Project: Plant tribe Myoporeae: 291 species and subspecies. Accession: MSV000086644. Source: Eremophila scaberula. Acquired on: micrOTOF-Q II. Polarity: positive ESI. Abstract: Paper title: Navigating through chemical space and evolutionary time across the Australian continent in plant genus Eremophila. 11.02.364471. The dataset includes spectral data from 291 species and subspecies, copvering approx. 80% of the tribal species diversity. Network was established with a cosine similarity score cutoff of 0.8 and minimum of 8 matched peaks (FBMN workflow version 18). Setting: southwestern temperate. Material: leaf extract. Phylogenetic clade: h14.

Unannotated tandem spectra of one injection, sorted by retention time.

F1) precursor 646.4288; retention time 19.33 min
mass = [163.151, 177.166, 203.179, 204.179, 221.192, 331.195, 349.202, 373.197, 391.213, 409.227]
abundance = [8, 10, 100, 20, 37, 18, 11, 11, 20, 10]

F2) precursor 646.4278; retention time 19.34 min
mass = [163.146, 177.163, 203.178, 204.184, 221.187, 331.189, 349.198, 373.196, 391.213, 409.225]
abundance = [12, 12, 100, 15, 41, 27, 9, 8, 19, 14]

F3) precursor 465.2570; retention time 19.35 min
mass = [103.053, 131.049, 132.052, 205.086, 299.202]
abundance = [4, 100, 10, 12, 2]

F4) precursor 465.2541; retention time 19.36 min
mass = [103.054, 131.049, 132.052, 205.089, 257.189, 299.200]
abundance = [6, 100, 11, 10, 2, 3]

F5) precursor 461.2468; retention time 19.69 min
mass = [115.075, 219.064, 303.193, 329.173, 330.184, 347.185, 441.224, 443.241, 444.249, 445.243]
abundance = [36, 20, 31, 81, 14, 18, 10, 100, 22, 11]

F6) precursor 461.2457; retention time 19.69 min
mass = [97.066, 115.075, 219.064, 237.081, 303.196, 329.171, 330.175, 347.182, 443.244, 444.241]
abundance = [21, 32, 12, 10, 25, 87, 16, 27, 100, 36]

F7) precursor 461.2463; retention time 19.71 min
mass = [97.064, 115.075, 219.064, 237.075, 303.190, 329.174, 330.180, 347.182, 443.241, 444.246]
abundance = [16, 39, 11, 19, 34, 67, 14, 19, 100, 25]

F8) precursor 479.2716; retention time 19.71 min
mass = [109.099, 115.073, 161.098, 193.086, 301.177, 303.202, 329.176, 443.245, 444.244, 479.274]
abundance = [16, 16, 20, 37, 46, 15, 23, 100, 32, 37]

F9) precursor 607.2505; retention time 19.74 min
mass = [337.355, 403.199, 547.227, 607.249]
abundance = [6, 5, 19, 100]

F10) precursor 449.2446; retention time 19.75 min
mass = [219.061, 237.070, 303.202, 329.177, 347.185, 431.240, 431.388, 432.254, 433.255, 449.246]
abundance = [8, 4, 3, 14, 11, 100, 4, 20, 5, 4]

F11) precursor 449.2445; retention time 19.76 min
mass = [219.064, 237.073, 303.190, 329.174, 330.218, 347.184, 348.166, 431.241, 432.244, 433.249]
abundance = [5, 4, 3, 15, 4, 4, 4, 100, 35, 6]

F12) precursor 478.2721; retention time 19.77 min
mass = [115.075, 193.087, 237.073, 301.182, 303.196, 329.176, 347.180, 443.243, 444.249, 445.247]
abundance = [13, 12, 5, 6, 16, 28, 17, 100, 26, 6]

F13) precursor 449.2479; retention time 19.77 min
mass = [85.065, 103.075, 219.066, 329.170, 330.181, 347.188, 431.240, 432.245, 433.254, 449.254]
abundance = [4, 3, 5, 11, 3, 6, 100, 26, 5, 4]

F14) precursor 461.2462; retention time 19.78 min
mass = [97.065, 115.075, 219.065, 237.075, 303.195, 329.174, 330.178, 347.188, 443.242, 444.243]
abundance = [12, 30, 12, 10, 27, 61, 14, 13, 100, 28]

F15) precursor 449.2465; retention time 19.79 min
mass = [219.067, 237.077, 329.173, 330.179, 347.186, 430.227, 431.242, 432.248, 433.246, 449.247]
abundance = [6, 4, 13, 4, 5, 2, 100, 22, 5, 2]

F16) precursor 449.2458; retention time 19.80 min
mass = [103.074, 219.063, 237.081, 329.175, 330.175, 347.186, 431.242, 432.245, 433.254, 449.251]
abundance = [4, 6, 3, 19, 2, 6, 100, 31, 4, 3]

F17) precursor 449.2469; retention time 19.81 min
mass = [103.074, 219.061, 237.076, 329.172, 330.175, 347.184, 431.242, 431.383, 432.245, 433.248]
abundance = [2, 8, 2, 10, 3, 7, 100, 3, 26, 5]

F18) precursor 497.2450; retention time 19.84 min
mass = [131.052, 303.191, 329.170, 347.189, 477.223, 478.216, 479.239, 479.393, 480.244, 481.249]
abundance = [7, 11, 10, 10, 9, 10, 100, 8, 32, 9]

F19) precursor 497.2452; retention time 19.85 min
mass = [105.072, 131.050, 303.197, 329.176, 347.180, 477.220, 478.229, 479.241, 480.244, 481.254]
abundance = [5, 6, 7, 11, 6, 10, 7, 100, 30, 6]

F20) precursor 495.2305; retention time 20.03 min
mass = [131.049, 132.052, 149.058, 329.171, 347.188, 476.219, 477.225, 478.230, 479.241, 480.251]
abundance = [71, 11, 10, 14, 6, 7, 100, 46, 26, 7]

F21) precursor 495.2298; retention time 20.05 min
mass = [131.049, 132.053, 303.192, 329.174, 347.184, 476.203, 476.254, 477.225, 478.229, 479.232]
abundance = [44, 7, 3, 8, 6, 3, 3, 100, 32, 9]

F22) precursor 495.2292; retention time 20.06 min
mass = [131.049, 132.053, 149.059, 219.062, 329.173, 347.183, 475.221, 477.225, 478.228, 479.239]
abundance = [50, 5, 4, 3, 9, 3, 3, 100, 28, 5]

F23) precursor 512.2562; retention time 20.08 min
mass = [131.048, 149.062, 217.112, 329.176, 347.172, 475.211, 477.230, 478.236, 479.233, 495.244]
abundance = [31, 5, 4, 5, 6, 4, 100, 30, 15, 9]

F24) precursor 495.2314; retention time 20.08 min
mass = [131.049, 132.051, 149.061, 219.064, 329.173, 347.186, 475.208, 477.225, 478.228, 479.237]
abundance = [53, 6, 5, 4, 10, 4, 3, 100, 37, 7]

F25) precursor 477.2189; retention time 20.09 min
mass = [131.050, 132.052, 219.064, 234.086, 329.178, 347.188, 349.115, 372.696, 443.240, 477.223]
abundance = [90, 16, 12, 7, 23, 8, 8, 6, 6, 100]

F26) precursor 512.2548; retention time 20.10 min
mass = [131.049, 140.117, 303.195, 329.172, 347.180, 383.135, 477.231, 478.227, 478.500, 479.250]
abundance = [36, 4, 4, 6, 4, 4, 100, 39, 4, 8]

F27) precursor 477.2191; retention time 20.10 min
mass = [83.083, 117.049, 131.049, 132.053, 164.048, 203.051, 219.071, 329.173, 342.131, 443.239]
abundance = [5, 4, 100, 7, 5, 6, 7, 15, 5, 12]

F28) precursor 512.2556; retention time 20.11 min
mass = [131.049, 132.051, 237.067, 319.227, 341.300, 477.224, 478.225, 479.251, 495.224, 496.243]
abundance = [27, 4, 3, 3, 3, 100, 29, 8, 3, 3]

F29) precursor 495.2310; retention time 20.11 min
mass = [131.049, 132.052, 149.062, 219.065, 329.175, 347.186, 475.210, 477.226, 478.229, 479.233]
abundance = [51, 6, 3, 3, 9, 3, 2, 100, 32, 6]

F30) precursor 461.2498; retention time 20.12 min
mass = [97.063, 109.103, 219.066, 303.194, 329.175, 347.181, 441.218, 443.243, 444.245, 445.254]
abundance = [26, 6, 8, 5, 17, 9, 7, 100, 28, 9]

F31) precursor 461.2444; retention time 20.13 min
mass = [97.064, 99.077, 115.073, 121.062, 219.067, 327.153, 329.174, 443.242, 444.246, 445.249]
abundance = [15, 4, 4, 5, 7, 5, 17, 100, 39, 10]

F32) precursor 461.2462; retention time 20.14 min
mass = [97.065, 109.101, 115.074, 219.060, 303.195, 329.174, 443.243, 444.248, 445.255, 461.250]
abundance = [18, 4, 7, 8, 5, 19, 100, 27, 8, 6]

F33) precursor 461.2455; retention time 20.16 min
mass = [97.064, 115.074, 219.066, 303.198, 329.178, 330.184, 347.186, 443.241, 444.245, 445.244]
abundance = [17, 9, 5, 4, 15, 3, 6, 100, 29, 6]

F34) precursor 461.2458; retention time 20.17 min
mass = [97.065, 115.073, 219.066, 303.192, 329.171, 347.179, 443.240, 444.247, 445.251, 461.250]
abundance = [15, 8, 4, 4, 19, 6, 100, 26, 5, 5]

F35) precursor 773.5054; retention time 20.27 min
mass = [217.156, 241.193, 259.207, 333.240, 335.260, 336.258, 611.468, 612.472, 612.552, 773.513]
abundance = [8, 11, 15, 22, 17, 11, 100, 40, 15, 17]

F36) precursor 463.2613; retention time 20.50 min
mass = [99.081, 109.101, 131.054, 219.071, 301.175, 329.176, 443.237, 444.241, 445.260, 446.260]
abundance = [8, 10, 9, 9, 8, 15, 14, 19, 100, 31]

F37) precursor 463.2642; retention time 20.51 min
mass = [99.079, 237.076, 303.190, 329.174, 347.187, 443.242, 444.244, 445.256, 446.254, 446.301]
abundance = [7, 6, 7, 12, 7, 9, 11, 100, 32, 18]

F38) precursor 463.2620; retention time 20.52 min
mass = [99.079, 329.177, 330.175, 347.181, 443.243, 444.246, 445.258, 445.389, 446.262, 447.264]
abundance = [6, 9, 5, 12, 16, 10, 100, 5, 31, 6]

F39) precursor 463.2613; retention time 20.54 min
mass = [117.090, 219.065, 329.172, 330.185, 347.185, 443.235, 444.246, 445.257, 446.258, 447.263]
abundance = [3, 4, 11, 3, 6, 4, 3, 100, 29, 3]

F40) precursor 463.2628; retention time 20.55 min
mass = [99.080, 219.063, 237.079, 329.175, 330.177, 347.184, 443.245, 445.256, 446.261, 447.268]
abundance = [3, 5, 2, 12, 4, 7, 3, 100, 27, 6]

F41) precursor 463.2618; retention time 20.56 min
mass = [117.090, 219.065, 303.195, 329.175, 347.181, 443.243, 445.257, 446.258, 447.265, 463.268]
abundance = [2, 5, 2, 13, 6, 2, 100, 26, 4, 2]

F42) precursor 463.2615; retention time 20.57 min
mass = [117.090, 219.065, 237.072, 329.174, 330.178, 347.182, 443.235, 445.256, 446.259, 447.261]
abundance = [3, 4, 3, 13, 3, 7, 3, 100, 26, 4]

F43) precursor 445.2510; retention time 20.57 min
mass = [69.067, 81.071, 120.059, 121.091, 219.065, 231.069, 301.166, 329.176, 331.207, 347.173]
abundance = [21, 16, 19, 17, 50, 18, 29, 100, 17, 29]

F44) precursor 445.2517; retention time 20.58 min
mass = [67.055, 193.079, 219.066, 221.121, 273.183, 329.174, 329.226, 330.176, 347.180, 445.256]
abundance = [6, 11, 18, 5, 4, 34, 11, 11, 5, 100]

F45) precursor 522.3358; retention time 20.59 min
mass = [104.107, 109.101, 127.108, 193.086, 205.089, 301.182, 319.185, 445.297, 446.299, 447.307]
abundance = [6, 7, 6, 11, 6, 20, 7, 100, 29, 5]

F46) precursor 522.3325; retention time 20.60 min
mass = [83.091, 109.099, 193.087, 194.085, 231.098, 301.185, 319.197, 445.293, 446.295, 447.309]
abundance = [4, 6, 10, 4, 4, 16, 4, 100, 28, 5]

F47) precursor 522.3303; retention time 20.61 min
mass = [109.107, 177.060, 193.085, 301.178, 302.183, 319.205, 445.293, 446.300, 447.299, 505.251]
abundance = [7, 6, 12, 24, 5, 5, 100, 36, 9, 8]

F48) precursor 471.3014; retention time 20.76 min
mass = [109.103, 133.100, 149.097, 151.111, 169.160, 193.087, 301.182, 303.194, 304.201, 471.301]
abundance = [16, 11, 14, 10, 12, 38, 21, 100, 15, 13]

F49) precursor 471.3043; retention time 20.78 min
mass = [95.084, 109.103, 133.098, 151.113, 193.085, 301.172, 302.184, 303.195, 304.199, 471.304]
abundance = [9, 13, 11, 13, 49, 12, 12, 100, 28, 10]

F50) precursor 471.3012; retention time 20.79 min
mass = [109.101, 133.099, 151.111, 193.085, 194.081, 217.083, 301.184, 302.174, 303.193, 304.192]
abundance = [22, 24, 16, 30, 12, 9, 18, 13, 100, 27]

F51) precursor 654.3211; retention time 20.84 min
mass = [227.116, 581.247, 581.504, 582.234, 637.300, 638.302, 639.318, 640.275]
abundance = [4, 19, 4, 11, 100, 41, 13, 4]

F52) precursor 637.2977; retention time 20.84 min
mass = [218.145, 231.153, 337.053, 393.081, 525.179, 581.241, 581.428, 582.245, 583.260, 637.302]
abundance = [6, 7, 5, 6, 10, 71, 6, 25, 6, 100]

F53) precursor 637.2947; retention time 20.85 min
mass = [185.171, 449.242, 525.186, 581.237, 582.245, 582.349, 583.237, 637.299]
abundance = [6, 5, 10, 77, 21, 9, 6, 100]

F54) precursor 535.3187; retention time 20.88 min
mass = [127.111, 221.081, 313.179, 314.181, 331.189, 373.204, 374.197, 391.220, 457.298, 458.299]
abundance = [45, 100, 97, 27, 89, 69, 23, 23, 45, 16]

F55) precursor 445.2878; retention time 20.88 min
mass = [109.100, 193.086, 205.088, 217.084, 231.097, 301.177, 302.192, 303.192, 319.189, 445.294]
abundance = [59, 100, 13, 28, 22, 78, 13, 25, 23, 78]

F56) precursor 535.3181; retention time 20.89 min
mass = [127.111, 221.081, 313.178, 314.178, 331.190, 332.194, 373.200, 391.204, 457.287, 458.296]
abundance = [55, 67, 100, 31, 70, 26, 49, 25, 51, 25]

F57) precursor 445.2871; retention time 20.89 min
mass = [109.100, 127.111, 193.085, 194.089, 217.085, 231.100, 301.179, 302.179, 303.199, 445.290]
abundance = [76, 17, 100, 18, 36, 24, 74, 21, 17, 85]

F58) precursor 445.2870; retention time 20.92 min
mass = [109.100, 127.112, 193.087, 217.085, 218.086, 231.099, 301.179, 302.185, 303.198, 319.193]
abundance = [76, 24, 100, 28, 15, 39, 89, 28, 24, 17]

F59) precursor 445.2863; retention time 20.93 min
mass = [67.053, 109.101, 193.084, 205.079, 217.085, 231.101, 301.178, 302.183, 303.193, 319.190]
abundance = [18, 86, 100, 15, 27, 21, 89, 17, 15, 21]

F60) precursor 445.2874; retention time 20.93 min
mass = [67.053, 109.101, 127.109, 193.086, 217.085, 245.117, 301.178, 302.182, 319.186, 445.292]
abundance = [20, 74, 25, 100, 38, 20, 82, 30, 31, 88]
